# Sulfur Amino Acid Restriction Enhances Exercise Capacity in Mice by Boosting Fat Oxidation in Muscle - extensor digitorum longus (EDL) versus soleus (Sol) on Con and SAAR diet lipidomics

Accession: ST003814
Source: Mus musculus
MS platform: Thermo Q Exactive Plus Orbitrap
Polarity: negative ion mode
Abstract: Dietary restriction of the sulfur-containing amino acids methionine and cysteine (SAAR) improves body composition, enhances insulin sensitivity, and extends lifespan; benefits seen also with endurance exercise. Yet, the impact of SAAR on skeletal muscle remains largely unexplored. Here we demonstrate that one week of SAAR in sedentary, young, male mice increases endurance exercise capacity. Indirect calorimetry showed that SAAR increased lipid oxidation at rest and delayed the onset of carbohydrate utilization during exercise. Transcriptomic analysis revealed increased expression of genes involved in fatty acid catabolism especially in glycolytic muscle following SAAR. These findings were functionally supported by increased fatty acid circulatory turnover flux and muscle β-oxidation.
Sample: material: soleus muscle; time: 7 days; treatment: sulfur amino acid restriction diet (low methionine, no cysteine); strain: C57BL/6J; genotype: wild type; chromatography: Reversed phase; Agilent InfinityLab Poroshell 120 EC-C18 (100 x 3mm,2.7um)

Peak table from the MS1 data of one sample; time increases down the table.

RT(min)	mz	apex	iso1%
6.46	269.140	1.8e5	-
6.46	549.257	1.8e5	-
6.46	323.151	1.3e5	-
6.46	506.013	1.2e5	-
6.46	383.172	1.2e5	-
6.46	265.108	8.6e4	-
6.46	733.343	7.0e4	-
6.46	317.197	4.2e4	-
6.48	437.240	1.5e5	-
6.48	686.326	1.3e5	45
6.48	237.113	1.2e5	-
6.48	659.307	1.1e5	50
6.48	337.239	9.0e4	-
6.48	677.340	8.2e4	-
6.48	473.217	7.9e4	-
6.48	760.362	7.3e4	-
6.48	513.270	6.9e4	-
6.48	747.321	6.7e4	-
6.48	525.213	6.0e4	-
6.48	735.343	5.5e4	-
6.48	327.146	5.2e4	-
6.50	511.232	1.3e5	43
6.50	917.461	1.1e5	43
6.50	373.271	8.3e4	-
6.50	573.292	7.8e4	-
6.50	351.182	7.5e4	-
6.50	559.313	7.3e4	-
6.50	529.302	6.3e4	-
6.50	664.323	5.0e4	-
6.53	313.203	2.0e5	-
6.53	843.425	1.7e5	50
6.53	605.319	1.5e5	-
6.53	793.385	1.0e5	-
6.53	587.307	9.8e4	-
6.53	325.145	7.9e4	-
6.53	272.195	5.2e4	-
6.53	509.261	4.9e4	-
6.55	533.297	2.0e5	-
6.55	585.270	1.5e5	-
6.55	355.213	1.3e5	-
6.55	668.315	1.2e5	-
6.55	641.297	9.7e4	-
6.55	901.466	7.2e4	-
6.55	387.239	7.0e4	-
6.55	421.246	6.9e4	-
6.55	617.318	6.2e4	-
6.55	879.400	5.9e4	-
6.55	273.063	5.1e4	-
6.55	666.301	5.1e4	-
6.58	755.371	1.2e5	47
6.58	805.363	1.1e5	-
6.58	287.187	1.1e5	-
6.58	681.371	9.8e4	-
6.58	832.383	9.8e4	-
6.58	224.138	5.6e4	-
6.58	417.193	5.5e4	-
6.58	645.312	5.5e4	-
6.58	337.166	5.4e4	-
6.58	707.350	5.2e4	-
6.58	610.310	4.7e4	-
6.58	361.142	4.6e4	-
6.60	453.169	1.5e5	-
6.60	275.166	1.4e5	-
6.60	589.324	1.1e5	-
6.60	596.294	9.7e4	-
6.60	515.287	8.9e4	-
6.60	495.282	8.1e4	-
6.60	509.217	8.0e4	-
6.60	755.408	5.9e4	-
6.60	578.283	5.9e4	-
6.60	643.311	4.8e4	-
6.60	680.317	4.7e4	-
6.62	731.327	1.7e5	33
6.62	607.334	1.6e5	32
6.62	673.285	1.3e5	-
6.62	827.429	1.3e5	41
6.62	538.251	1.0e5	-
6.62	649.345	1.0e5	-
6.62	536.236	8.5e4	-
6.62	647.330	8.1e4	-
6.62	455.266	7.9e4	-
6.62	652.321	7.3e4	-
6.62	403.199	6.9e4	-
6.62	816.388	6.8e4	-
6.62	726.357	6.3e4	-
6.62	534.301	6.0e4	-
6.62	273.208	5.6e4	-
6.62	368.977	4.8e4	-
6.62	461.277	4.6e4	-
6.62	455.166	4.6e4	-
6.62	722.366	4.5e4	-
6.62	511.255	4.5e4	-
6.65	758.347	1.7e5	38
6.65	315.182	1.6e5	-
6.65	575.308	1.4e5	-
6.65	411.239	1.2e5	-
6.65	365.197	1.0e5	-
6.65	594.278	9.8e4	-
6.65	700.305	8.9e4	-
6.65	670.330	7.8e4	-
6.65	789.368	7.1e4	-
6.65	739.376	7.0e4	-
6.65	305.140	6.7e4	-
6.65	527.286	6.3e4	-
6.65	650.306	5.7e4	-
6.65	379.177	5.6e4	-
6.65	531.317	5.4e4	-
6.65	209.082	4.8e4	-
6.67	453.191	1.3e5	-
6.67	435.225	9.6e4	-
6.67	601.323	8.1e4	-
6.67	480.210	7.4e4	-
6.67	699.337	5.5e4	-
6.67	259.119	5.1e4	-
6.67	515.249	4.5e4	-
6.67	800.394	4.3e4	-
6.70	753.393	1.6e5	44
6.70	665.340	1.3e5	46
6.70	381.229	1.3e5	-
6.70	413.255	1.1e5	-
6.70	591.339	1.0e5	-
6.70	457.282	9.8e4	-
6.70	443.266	8.8e4	-
6.70	715.333	8.6e4	51
6.70	811.435	6.0e4	-
6.70	265.144	5.6e4	-
6.70	654.336	4.6e4	-
6.72	742.352	1.1e5	-
6.72	625.303	6.3e4	-
6.72	520.286	5.3e4	-
6.72	483.260	4.5e4	-
6.75	623.292	1.9e5	-
6.75	599.249	1.7e5	-
6.75	657.291	1.7e5	-
6.75	357.229	1.2e5	-
6.75	737.360	6.4e4	-
6.77	345.148	1.8e5	-
6.77	626.268	1.6e5	-
6.77	311.187	1.3e5	-
6.77	224.166	1.2e5	-
6.77	517.302	1.1e5	-
6.77	219.176	1.1e5	-
6.77	329.197	1.0e5	-
6.77	647.366	6.8e4	-
6.77	721.366	6.6e4	-
6.77	491.288	6.2e4	-
6.77	475.292	5.3e4	-
6.77	645.350	5.2e4	-
6.77	740.337	4.9e4	-
6.77	439.235	4.8e4	-
6.77	601.243	4.7e4	-
6.77	585.328	4.7e4	-
6.79	469.365	2.0e5	-
6.79	679.356	1.7e5	41
6.79	240.059	1.7e5	-
6.79	295.192	1.3e5	-
6.79	371.244	1.3e5	-
6.79	329.140	1.1e5	-
6.79	453.206	8.7e4	-
6.79	661.345	7.3e4	-
6.79	347.144	6.0e4	-
6.79	659.287	5.6e4	-
6.79	665.376	5.5e4	-
6.79	487.292	5.3e4	-
6.79	342.113	5.3e4	-
6.79	615.340	4.9e4	-
6.79	723.380	4.6e4	-
6.79	689.376	4.5e4	-
6.79	580.299	4.2e4	-
6.79	793.424	4.2e4	-
6.82	241.057	1.3e5	-
6.82	265.181	1.1e5	-
6.82	663.360	9.9e4	-
6.82	737.397	8.4e4	-
6.82	279.126	7.9e4	-
6.82	349.130	6.8e4	-
6.82	415.271	6.3e4	-
6.82	557.297	5.9e4	-
6.82	633.350	5.8e4	-
6.82	541.302	5.5e4	-
6.82	359.245	5.5e4	-
6.82	576.311	5.2e4	-
6.82	603.340	5.0e4	-
6.82	285.063	4.9e4	-
6.82	587.344	4.2e4	-
6.84	277.181	2.0e5	-
6.84	385.260	1.3e5	-
6.84	369.229	1.3e5	-
6.84	463.234	6.8e4	-
6.84	539.229	6.3e4	-
6.84	571.312	5.9e4	-
6.84	425.255	5.7e4	-
6.84	606.322	5.6e4	-
6.84	809.419	5.3e4	-
6.84	497.276	5.1e4	-
6.84	554.247	4.9e4	-
6.84	445.282	4.3e4	-
6.86	499.292	7.6e4	-
6.86	363.182	7.3e4	-
6.86	322.239	5.6e4	-
6.86	341.986	5.3e4	-
6.86	883.456	4.8e4	-
6.86	326.206	4.1e4	-
6.89	223.171	1.0e5	-
6.89	439.271	9.6e4	-
6.89	735.381	6.3e4	-
6.89	795.402	5.3e4	-
6.89	453.250	5.0e4	-
6.89	425.219	4.9e4	-
6.89	659.327	4.7e4	-
6.89	353.138	4.4e4	-
6.89	278.148	4.1e4	-
6.89	291.124	3.8e4	-
6.89	710.362	3.8e4	-
6.91	221.119	1.6e5	-
6.91	409.224	7.2e4	-
6.91	235.122	6.0e4	-
6.91	231.176	5.6e4	-
6.91	708.348	4.4e4	-
6.91	273.098	4.1e4	-
6.94	610.273	2.0e5	27
6.94	583.254	1.5e5	-
6.94	353.234	1.4e5	-
6.94	247.134	1.1e5	-
6.94	427.271	9.5e4	-
6.94	361.166	7.4e4	-
6.94	471.297	7.3e4	-
6.94	261.150	7.1e4	-
6.94	631.335	6.3e4	-
6.94	543.318	5.8e4	-
6.94	391.978	5.0e4	-
6.94	798.378	4.6e4	-
6.94	405.251	4.1e4	-
6.96	251.129	1.6e5	-
6.96	335.187	1.2e5	-
6.96	422.328	9.5e4	-
6.96	775.373	9.3e4	43
6.96	497.313	7.1e4	-
6.96	295.138	6.9e4	-
6.96	513.307	6.3e4	-
6.96	343.192	4.6e4	-
6.96	719.386	4.1e4	-
6.96	571.349	4.0e4	-
6.96	380.281	3.9e4	-
6.99	343.213	1.7e5	-
6.99	367.249	1.6e5	-
6.99	383.244	1.3e5	-
6.99	501.206	1.3e5	-
6.99	460.030	1.1e5	-
6.99	483.297	7.0e4	-
6.99	501.308	6.8e4	-
6.99	557.334	6.3e4	-
6.99	319.155	6.1e4	-
6.99	210.158	5.7e4	-
6.99	379.214	4.9e4	-
6.99	629.355	4.8e4	-
6.99	332.195	4.5e4	-
6.99	467.265	3.6e4	-
7.01	283.138	1.9e5	-
7.01	519.260	8.2e4	-
7.01	401.255	7.4e4	-
7.01	469.281	7.3e4	-
7.01	459.297	5.2e4	-
7.01	402.007	5.1e4	-
7.01	437.255	4.9e4	-
7.03	347.187	1.9e5	-
7.03	399.276	1.7e5	-
7.03	267.161	1.5e5	-
7.03	321.133	1.2e5	-
7.03	393.229	7.2e4	-
7.03	705.371	6.2e4	-
7.03	481.281	5.3e4	-
7.03	311.975	4.8e4	-
7.03	549.255	4.8e4	-
7.06	441.286	1.8e5	28
7.06	339.218	1.3e5	-
7.06	495.260	5.4e4	-
7.06	458.012	5.0e4	-
7.06	529.338	4.2e4	-
7.06	273.063	3.7e4	-
7.08	365.234	7.3e4	-
7.08	395.208	7.3e4	-
7.08	293.018	5.7e4	-
7.08	239.093	4.9e4	-
7.08	535.343	4.8e4	-
7.10	454.018	1.6e5	-
7.10	341.281	8.1e4	-
7.10	389.161	7.3e4	-
7.10	779.407	5.5e4	-
7.10	287.129	4.6e4	-
7.10	287.166	3.9e4	-
7.13	417.226	1.9e5	-
7.13	500.059	1.6e5	-
7.13	835.430	1.1e5	37
7.13	455.302	1.0e5	-
7.13	331.249	9.9e4	-
7.13	261.114	7.4e4	-
7.13	377.258	7.1e4	-
7.13	205.124	6.3e4	-
7.13	378.154	5.7e4	-
7.13	231.088	5.6e4	-
7.13	387.276	5.3e4	-
7.13	373.260	5.1e4	-
7.13	249.978	3.6e4	-
7.15	343.260	1.8e5	-
7.15	456.015	1.3e5	-
7.15	329.153	1.3e5	-
7.15	247.171	1.1e5	-
7.15	356.172	1.0e5	-
7.15	429.154	8.3e4	-
7.15	553.284	7.1e4	-
7.15	339.145	6.6e4	-
7.15	453.286	6.6e4	-
7.15	317.176	6.5e4	-
7.15	333.171	6.5e4	-
7.15	407.169	6.4e4	-
7.15	443.302	6.1e4	-
7.15	303.160	5.4e4	-
7.15	330.237	5.4e4	-
7.15	379.249	5.3e4	-
7.15	207.175	5.3e4	-
7.15	409.260	5.1e4	-
7.15	308.161	4.7e4	-
7.15	539.323	4.6e4	-
7.15	555.317	4.3e4	-
7.15	599.344	3.9e4	-
7.17	337.201	1.9e5	-
7.17	237.150	1.7e5	-
7.17	397.260	1.3e5	35
7.17	319.192	1.2e5	-
7.17	429.286	1.0e5	-
7.17	585.289	9.5e4	45
7.17	411.275	8.7e4	-
7.17	423.276	7.1e4	-
7.17	250.055	6.6e4	-
7.17	541.339	6.4e4	-
7.17	325.104	6.1e4	-
7.17	515.323	5.7e4	-
7.17	527.323	5.5e4	-
7.17	284.130	4.2e4	-
7.17	242.148	3.5e4	-
7.20	323.107	1.6e5	-
7.20	309.207	1.5e5	-
7.20	300.255	1.1e5	-
7.20	567.260	1.1e5	-
7.20	249.186	9.5e4	-
7.20	382.131	8.6e4	-
7.20	309.102	8.2e4	-
7.20	289.145	7.8e4	-
7.20	461.160	7.1e4	-
7.20	404.150	6.7e4	-
7.20	495.297	4.7e4	-
7.22	499.328	1.0e5	-
7.22	485.312	7.9e4	-
7.22	367.177	6.3e4	-
7.22	555.354	5.2e4	-
7.25	265.282	1.5e5	-
7.25	355.112	8.8e4	-
7.25	236.137	6.9e4	-
7.25	471.333	6.7e4	-
7.25	539.359	5.8e4	-
7.25	444.333	3.9e4	-
7.25	221.852	3.8e4	-
7.27	467.244	7.0e4	-
7.27	437.291	5.1e4	-
7.29	427.307	1.4e5	-
7.29	705.411	1.2e5	-
7.29	431.338	1.0e5	-
7.29	749.437	5.9e4	-
7.29	525.344	5.7e4	-
7.29	496.046	5.7e4	-
7.29	390.133	5.6e4	-
7.29	511.328	5.3e4	-
7.29	261.813	4.6e4	-
7.29	369.183	4.2e4	-
7.32	363.114	1.6e5	-
7.32	321.175	1.5e5	-
7.32	365.111	1.0e5	-
7.32	391.178	9.2e4	-
7.32	494.049	7.2e4	-
7.32	513.344	6.7e4	-
7.32	395.281	6.5e4	-
7.34	661.384	1.6e5	41
7.34	251.202	1.5e5	-
7.34	293.140	1.2e5	-
7.34	425.291	1.0e5	-
7.34	469.317	1.0e5	-
7.34	329.270	8.3e4	-
7.34	394.152	6.9e4	-
7.34	203.108	6.1e4	-
7.34	495.333	4.7e4	-
7.34	503.248	4.4e4	-
7.34	889.611	3.9e4	-
7.34	583.385	3.8e4	-
7.34	219.855	3.8e4	-
7.34	431.228	3.4e4	-
7.36	273.090	1.3e5	-
7.36	323.169	1.2e5	-
7.36	495.216	1.2e5	33
7.36	305.176	8.4e4	-
